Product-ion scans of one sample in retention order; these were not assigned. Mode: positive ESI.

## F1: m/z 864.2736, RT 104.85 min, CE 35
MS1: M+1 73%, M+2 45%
(248.9808 8), (265.1396 8), (267.1143 40), (268.0058 10), (281.0888 48), (282.1151 18), (296.8550 6), (325.2986 10), (326.1926 7), (327.0134 11), (341.1624 29), (342.1175 25), (343.2141 11), (355.1076 100), (356.1359 71), (357.0928 32), (371.0565 35), (372.0767 18), (372.8386 9), (429.0963 26), (430.1064 44), (431.1084 6), (445.0154 15), (445.9971 32), (447.2297 8), (503.9765 15), (520.0686 5), (585.4224 58), (586.5079 10), (609.5889 22), (610.4881 7), (733.8843 5), (798.6789 5), (815.5151 30), (816.7310 23), (847.8585 10)

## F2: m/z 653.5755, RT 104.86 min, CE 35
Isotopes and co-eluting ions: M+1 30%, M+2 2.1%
(190.8389 12), (201.0615 20), (215.0710 26), (218.9918 17), (232.7560 7), (271.2286 26), (271.9785 11), (285.0753 10), (301.1075 14), (318.9406 9), (327.2855 18), (333.2978 12), (341.3707 7), (351.3117 7), (355.2363 11), (369.3160 16), (373.2421 15), (383.2445 100), (389.3497 26), (400.1625 9), (401.2864 29), (403.3431 8), (406.9456 23), (434.2417 8), (463.3625 8), (519.0119 11), (521.3400 15), (562.9443 7), (585.1558 12), (586.3764 9), (589.7401 15), (593.3755 17), (621.5541 20), (625.7033 7), (634.8806 28), (635.7587 40)

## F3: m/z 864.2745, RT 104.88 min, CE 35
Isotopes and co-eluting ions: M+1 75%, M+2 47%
(248.9105 6), (251.0773 9), (267.0647 21), (268.0306 9), (269.0463 5), (281.1141 45), (282.1703 14), (283.1018 6), (296.7851 4), (325.0574 4), (326.2038 6), (331.3113 7), (341.0573 31), (341.9431 8), (355.0788 100), (356.1063 64), (357.1646 41), (371.0269 33), (371.9319 16), (372.9715 9), (417.0341 4), (428.9688 20), (430.0690 16), (431.0975 10), (444.9984 22), (446.0465 18), (446.8933 11), (503.0901 7), (503.9988 10), (585.3760 52), (586.3858 11), (609.4496 25), (610.5617 5), (672.4507 4), (815.7382 14), (816.6086 12)

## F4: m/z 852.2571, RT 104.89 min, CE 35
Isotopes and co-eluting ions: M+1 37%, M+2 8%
(250.0604 22), (266.9726 45), (281.2654 12), (282.0548 25), (311.1015 18), (313.1835 16), (321.6512 13), (354.9820 38), (356.1631 46), (357.0509 33), (368.8243 28), (371.0079 17), (373.3923 19), (445.3097 29), (460.1129 12), (501.4223 11), (502.7055 22), (563.3361 11), (564.1083 12), (565.5361 26), (583.1155 12), (593.0347 13), (608.5162 22), (623.7269 14), (624.4818 11), (677.8261 20), (678.5084 11), (735.5317 12), (770.7661 11), (774.4526 16), (784.2477 22), (802.1996 15), (815.6007 100), (816.9464 45), (833.7759 33), (834.9759 15)

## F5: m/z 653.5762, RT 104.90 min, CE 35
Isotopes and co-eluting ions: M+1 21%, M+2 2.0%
(191.1507 15), (201.0740 20), (212.9341 5), (214.9880 8), (233.1307 9), (271.1254 18), (272.2721 14), (273.0120 11), (313.3295 13), (315.2660 7), (319.2420 7), (323.1375 5), (329.3503 5), (345.0767 8), (355.4097 19), (369.2889 15), (371.3341 16), (373.0147 6), (383.4369 100), (384.3616 5), (389.3752 16), (400.8828 6), (407.1705 12), (493.2506 5), (519.1313 5), (520.0995 6), (521.1772 19), (590.8779 5), (593.5108 5), (603.9058 9), (604.6063 13), (607.4766 7), (613.4912 7), (622.2540 5), (635.5419 51), (636.4532 10)

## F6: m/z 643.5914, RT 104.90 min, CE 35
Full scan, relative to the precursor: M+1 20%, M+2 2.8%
(193.0268 10), (223.9807 11), (235.7489 7), (249.1201 7), (254.2349 14), (265.1725 11), (298.8986 10), (330.1931 13), (370.7001 18), (372.0106 53), (380.6895 8), (410.2327 13), (445.1023 14), (495.5095 10), (512.4308 12), (537.2845 9), (543.5914 7), (553.3066 13), (567.4673 7), (569.3818 10), (575.1862 11), (594.4743 22), (597.6608 17), (598.2741 13), (599.1244 15), (602.8060 10), (616.5981 8), (625.4441 100), (626.5029 48)

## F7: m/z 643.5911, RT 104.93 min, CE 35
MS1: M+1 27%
(207.2603 17), (223.1346 15), (280.9446 5), (295.0262 7), (336.3851 12), (371.2404 8), (391.4314 22), (396.7831 16), (401.1739 5), (407.3812 9), (411.3091 8), (434.1042 9), (437.5272 6), (439.3348 6), (491.2988 8), (497.4404 9), (506.8949 12), (531.7415 10), (533.6941 9), (534.3021 22), (565.6613 10), (569.5621 16), (576.7635 10), (585.8718 12), (594.5096 32), (607.4780 11), (608.7097 11), (611.8388 9), (612.6857 13), (625.5563 100), (626.4946 20)

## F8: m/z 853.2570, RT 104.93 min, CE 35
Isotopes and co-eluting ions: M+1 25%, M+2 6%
(267.3132 10), (325.3670 8), (337.1282 19), (355.1231 65), (373.2358 16), (417.1218 10), (446.0853 20), (447.3705 10), (489.8600 8), (503.4111 11), (510.7933 8), (541.6534 19), (547.3972 9), (552.6889 10), (565.3128 55), (568.7181 15), (575.6434 23), (596.3686 8), (599.0269 8), (613.9614 18), (621.2248 17), (624.2733 80), (633.0137 22), (634.5972 9), (639.8011 16), (656.4334 10), (726.0500 8), (733.4869 15), (785.7139 17), (791.7248 10), (803.3796 23), (809.9036 9), (816.3743 100), (817.4382 28), (834.4322 25), (836.4518 10)

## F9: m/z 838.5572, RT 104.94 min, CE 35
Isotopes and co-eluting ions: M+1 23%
(313.3756 100), (337.3167 39), (467.0837 9), (541.3583 73), (542.3439 10), (565.3825 35), (566.3956 4), (575.5342 55), (576.5097 14), (577.4863 3), (610.1559 4), (803.3558 10), (821.5541 8), (822.5280 5)

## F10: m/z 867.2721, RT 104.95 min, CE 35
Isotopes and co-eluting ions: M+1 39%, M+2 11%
(266.8840 41), (281.0245 34), (282.0619 27), (283.1105 13), (325.0342 9), (341.1443 31), (341.9508 12), (343.2454 21), (355.2079 100), (356.2322 79), (357.1039 68), (358.2292 15), (360.0551 10), (370.8034 32), (372.0037 27), (373.0099 28), (429.1620 34), (430.0642 33), (431.0702 18), (444.9299 16), (445.9973 45), (446.9423 23), (503.1582 20), (503.9875 9), (520.7504 8), (577.1647 12), (579.1987 11), (585.2570 26), (586.4838 18), (609.3861 14), (610.4356 16), (765.7030 9), (792.3565 8), (816.5950 33), (817.7255 23), (848.8464 8)

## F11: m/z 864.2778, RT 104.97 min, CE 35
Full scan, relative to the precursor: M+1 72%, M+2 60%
(249.0265 4), (251.0584 10), (265.3129 4), (267.1141 28), (281.2103 45), (296.3427 3), (296.9794 4), (325.1479 13), (341.1068 33), (355.1651 100), (371.0583 31), (429.1734 30), (445.0160 24), (503.0384 13), (518.7035 3), (576.9613 3), (583.5926 4), (743.5070 4), (796.7618 3), (814.4130 20), (815.1785 7), (846.8580 3)

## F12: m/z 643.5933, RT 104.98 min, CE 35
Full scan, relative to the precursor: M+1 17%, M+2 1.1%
(209.2654 19), (227.9836 15), (293.3621 25), (303.2435 14), (309.2899 29), (335.3326 15), (337.0756 11), (354.8459 21), (356.1243 45), (363.7289 11), (373.4125 14), (401.3553 13), (411.0020 15), (444.3859 19), (491.3947 14), (497.2485 16), (507.6978 24), (551.4166 11), (556.4822 10), (560.6703 16), (565.4220 10), (573.3620 12), (576.2286 39), (581.8996 11), (583.0613 15), (585.5671 19), (593.4712 12), (594.5423 28), (595.7308 15), (599.3425 12), (600.3126 36), (611.5712 100), (625.6284 47), (626.6036 69), (629.3823 19)

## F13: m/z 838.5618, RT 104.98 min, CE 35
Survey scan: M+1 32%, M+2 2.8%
(313.3631 100), (331.0897 5), (337.3156 40), (338.3997 9), (467.3685 6), (541.2673 83), (542.3610 12), (565.3785 27), (566.3774 6), (575.5300 76), (576.6263 13), (593.4804 7), (803.5892 14), (804.5901 4), (821.5062 7), (822.2516 4)

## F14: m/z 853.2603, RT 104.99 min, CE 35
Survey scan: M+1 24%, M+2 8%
(282.2253 15), (313.2774 28), (337.1686 14), (340.4002 18), (341.1154 15), (343.0770 15), (355.0504 21), (356.0958 25), (357.2902 51), (359.3087 18), (371.0840 18), (394.3879 18), (428.9167 17), (504.2997 26), (504.9207 15), (506.0702 17), (527.6015 44), (536.6894 14), (541.4504 61), (565.2169 89), (575.7431 45), (581.3604 17), (594.7766 24), (607.7480 15), (622.7297 37), (624.2231 95), (640.7639 18), (778.8298 17), (786.3849 17), (793.8036 26), (813.7687 15), (816.8012 100), (820.9592 31), (824.7900 21), (834.7416 60), (835.7713 42)

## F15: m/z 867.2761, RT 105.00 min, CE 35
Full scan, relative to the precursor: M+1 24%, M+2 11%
(267.2260 30), (268.1256 25), (269.3337 23), (281.1004 26), (282.0711 22), (283.1111 27), (299.0538 9), (327.1835 19), (341.0716 46), (342.0070 22), (343.0908 25), (355.1160 100), (356.1281 70), (357.1592 69), (358.0367 11), (361.3057 7), (371.1253 42), (372.0583 13), (373.1472 21), (431.0466 30), (445.1462 28), (446.0206 25), (447.0669 41), (504.2769 8), (505.0508 14), (565.4708 12), (578.7733 13), (585.2104 17), (586.4097 45), (609.6672 16), (610.2784 12), (716.4479 9), (816.4188 45), (817.4136 13), (831.4796 11), (849.4609 16)

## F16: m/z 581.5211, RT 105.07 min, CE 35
(281.4296 100), (377.3212 33)

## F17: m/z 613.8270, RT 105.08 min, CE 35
(595.6619 100)

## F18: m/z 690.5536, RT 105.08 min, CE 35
(503.4484 26), (527.8546 40), (558.0908 60), (596.2906 36), (600.0042 100), (600.8755 66), (614.1127 33), (619.2810 36)

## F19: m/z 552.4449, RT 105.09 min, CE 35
(239.1499 17), (309.9051 13), (325.1923 24), (353.6542 78), (398.2761 36), (404.1821 100), (436.1009 22), (454.2952 20), (486.5503 43), (489.0734 30), (509.2358 34), (511.1539 24), (534.0960 65), (543.6465 27)

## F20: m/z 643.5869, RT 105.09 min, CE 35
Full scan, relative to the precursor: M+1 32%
(244.9593 42), (333.9694 60), (435.2264 51), (456.8216 38), (473.3007 31), (504.2996 54), (513.4402 71), (527.3521 47), (530.8288 46), (532.8543 51), (567.0433 34), (615.7856 58), (617.5195 75), (625.3333 100), (632.2376 43)

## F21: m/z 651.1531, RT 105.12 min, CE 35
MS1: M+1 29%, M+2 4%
(271.1278 100), (433.1460 5), (475.2360 4), (519.2286 65), (565.2023 6)

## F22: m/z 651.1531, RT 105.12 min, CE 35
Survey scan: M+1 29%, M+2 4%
(271.0880 100), (272.1799 23), (433.1495 5), (475.2271 3), (519.1809 61), (520.1837 27), (565.1117 7)

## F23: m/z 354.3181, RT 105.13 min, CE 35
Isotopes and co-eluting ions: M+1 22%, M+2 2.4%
(295.3295 3), (313.0345 100), (331.2204 26), (333.7944 4), (336.0799 3)

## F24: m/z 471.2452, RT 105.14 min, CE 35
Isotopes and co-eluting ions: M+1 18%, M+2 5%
(217.9934 24), (313.7535 3), (384.4544 3), (404.4836 13), (409.1375 5), (424.4501 4), (430.0697 100), (432.7249 4), (433.4638 6), (444.4040 7), (445.7246 6), (447.7569 12), (459.9573 4), (462.0662 6)

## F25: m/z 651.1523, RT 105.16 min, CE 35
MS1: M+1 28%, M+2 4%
(271.1285 100), (433.1935 6), (475.2391 4), (519.1781 67), (565.1818 7)

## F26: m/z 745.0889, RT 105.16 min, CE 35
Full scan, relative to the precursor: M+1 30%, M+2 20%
(672.9001 4), (674.1938 5), (703.3325 8), (704.0998 100), (721.5469 18)

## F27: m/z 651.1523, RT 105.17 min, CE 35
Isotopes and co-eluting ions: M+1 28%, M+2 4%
(271.1068 100), (272.1551 36), (433.0400 4), (519.2149 58), (520.1728 41), (565.1070 6), (610.8879 4)

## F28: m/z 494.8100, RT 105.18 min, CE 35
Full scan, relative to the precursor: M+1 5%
(404.9007 3), (407.2216 4), (420.9447 5), (422.8255 5), (448.3523 3), (448.9856 6), (450.7157 3), (453.9204 100), (468.0175 6), (468.9384 4), (474.2596 10), (476.1147 12), (480.4311 6), (483.5553 7), (484.8835 4)

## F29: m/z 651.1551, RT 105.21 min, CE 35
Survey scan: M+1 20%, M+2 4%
(271.1110 100), (519.2216 68), (565.1266 8), (626.9868 3)

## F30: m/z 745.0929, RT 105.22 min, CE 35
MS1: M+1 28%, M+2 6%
(654.8630 3), (670.8162 4), (673.5939 3), (698.7375 4), (699.5968 7), (702.3834 3), (704.0999 100), (707.4269 4), (721.5333 27), (730.8419 3)

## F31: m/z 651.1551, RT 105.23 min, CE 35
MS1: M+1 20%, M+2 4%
(271.1213 100), (272.1468 47), (403.2470 4), (434.3625 4), (519.2614 48), (520.2468 42), (565.3048 6), (566.2034 4), (572.8655 5), (580.8422 3), (623.6487 4), (636.2247 4), (638.1230 5), (642.9531 6)

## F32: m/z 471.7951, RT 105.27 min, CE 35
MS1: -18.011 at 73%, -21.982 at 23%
(218.2038 8), (334.8954 68), (363.9944 10), (381.0425 22), (397.1006 9), (397.7962 12), (408.8607 100), (413.9948 16), (424.8038 51), (427.2690 32), (429.8540 79), (430.4892 18), (431.2457 27), (435.8495 24), (442.7838 14), (446.7956 17), (447.5088 6), (448.3331 54), (449.4283 44), (450.1212 10), (450.9408 39), (453.3943 29), (454.1582 17), (456.3650 19), (458.0564 58), (460.3295 11), (462.9144 33), (464.1502 17), (466.0406 9), (466.8906 9)

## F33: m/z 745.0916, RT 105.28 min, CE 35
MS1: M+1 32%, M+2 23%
(571.8793 6), (596.6757 3), (613.1189 4), (628.4439 3), (655.8635 8), (674.2785 6), (677.3410 8), (686.7796 9), (698.2540 4), (699.4493 6), (703.5667 45), (704.2171 100), (713.2426 6), (718.5895 5), (721.5728 31), (722.2513 4), (724.2592 16), (726.3466 13), (730.0053 5), (731.5798 11), (736.0134 4), (737.5571 5)

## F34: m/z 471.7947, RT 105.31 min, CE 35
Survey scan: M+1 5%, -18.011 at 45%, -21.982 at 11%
(218.0812 5), (297.3587 5), (303.1876 8), (305.8510 7), (329.9110 5), (334.8372 36), (342.1304 9), (349.0343 4), (356.9112 11), (363.8860 17), (366.3598 5), (375.2143 4), (379.8029 3), (385.4214 4), (399.3836 5), (408.9209 100), (414.7843 6), (418.8301 7), (425.9368 4), (427.3407 11), (430.0292 69), (430.8350 22), (434.3933 5), (435.4628 11), (443.6855 16), (448.0497 13), (449.3496 35), (450.9049 30), (452.4488 17), (453.6913 18), (457.6508 15), (458.8057 39), (462.2274 17), (465.2227 7)

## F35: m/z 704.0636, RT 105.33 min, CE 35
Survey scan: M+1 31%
(384.1678 50), (426.0707 46), (438.1233 34), (486.1281 72), (527.6766 29), (552.0378 15), (553.9102 43), (565.6616 14), (569.8074 25), (572.1405 100), (573.1707 39), (600.1401 25), (608.3354 17), (611.6294 13), (613.6921 30), (618.3011 89), (630.8222 22), (637.9586 18), (641.5541 22), (642.4618 14), (645.4373 33), (651.9592 18), (655.1282 22), (656.1356 31), (659.8772 46), (663.4354 18), (666.1129 26), (667.6116 41), (674.1968 56), (675.5717 22), (686.0978 42), (687.0721 32), (688.0078 51), (695.3878 18), (696.8882 20), (700.0645 21)

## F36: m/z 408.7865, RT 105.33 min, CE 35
(318.1136 11), (318.8484 100), (364.1578 7), (390.8490 5), (399.9432 3)

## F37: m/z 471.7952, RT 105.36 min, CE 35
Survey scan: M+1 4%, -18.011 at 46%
(217.9905 19), (283.9766 5), (309.1996 11), (334.9045 24), (355.0909 5), (363.8475 6), (380.0213 6), (386.7444 8), (399.7863 10), (408.8897 100), (412.2682 15), (416.4367 6), (422.8409 6), (425.1597 9), (427.3175 5), (427.9873 11), (429.1980 7), (430.1363 43), (430.8404 20), (431.8742 8), (434.6809 10), (435.7505 16), (439.0905 9), (443.4550 10), (448.2187 24), (450.0828 25), (451.3531 27), (453.0854 21), (453.8548 12), (456.3608 6), (457.3761 22), (458.7962 11), (463.8337 8), (466.1358 11)

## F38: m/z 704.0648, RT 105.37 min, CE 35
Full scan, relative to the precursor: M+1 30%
(342.2467 22), (384.0569 23), (410.2393 23), (421.9751 11), (424.3558 7), (426.0773 77), (427.9633 8), (448.3414 8), (450.2643 14), (467.9248 14), (485.9347 100), (496.1152 6), (498.2137 10), (503.5816 21), (510.1171 17), (516.2018 12), (528.1332 17), (533.9847 6), (557.9970 9), (572.2388 63), (573.1367 29), (589.6061 8), (614.0367 27), (618.3655 12), (636.0223 11), (656.1526 16), (666.3217 39), (667.7919 14), (668.7838 8), (674.0480 64), (674.8467 25), (679.0656 20), (683.3594 29), (686.0762 29), (686.7127 12), (691.3333 15)

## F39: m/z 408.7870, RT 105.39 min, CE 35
(318.8552 100), (364.1070 11), (365.1079 3), (390.7340 6)

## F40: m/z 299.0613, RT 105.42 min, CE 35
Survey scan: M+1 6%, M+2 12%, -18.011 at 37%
(222.1595 4), (227.0971 4), (228.8382 5), (255.0085 11), (257.8290 6), (270.0306 10), (270.9615 12), (280.9325 100), (283.1534 5), (289.6956 63), (293.1739 5), (297.0914 4)

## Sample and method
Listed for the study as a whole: Petroselinum crispum, blank sample
Mass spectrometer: LTQ-FT (Thermo Fisher Scientific)
Sample: organism: Petroselinum crispum; treatment: cultivation shelf grown, 15N labeled; tissue: root; cultivar: Paramount
Project: LC-MS analysis of parsley
Accession: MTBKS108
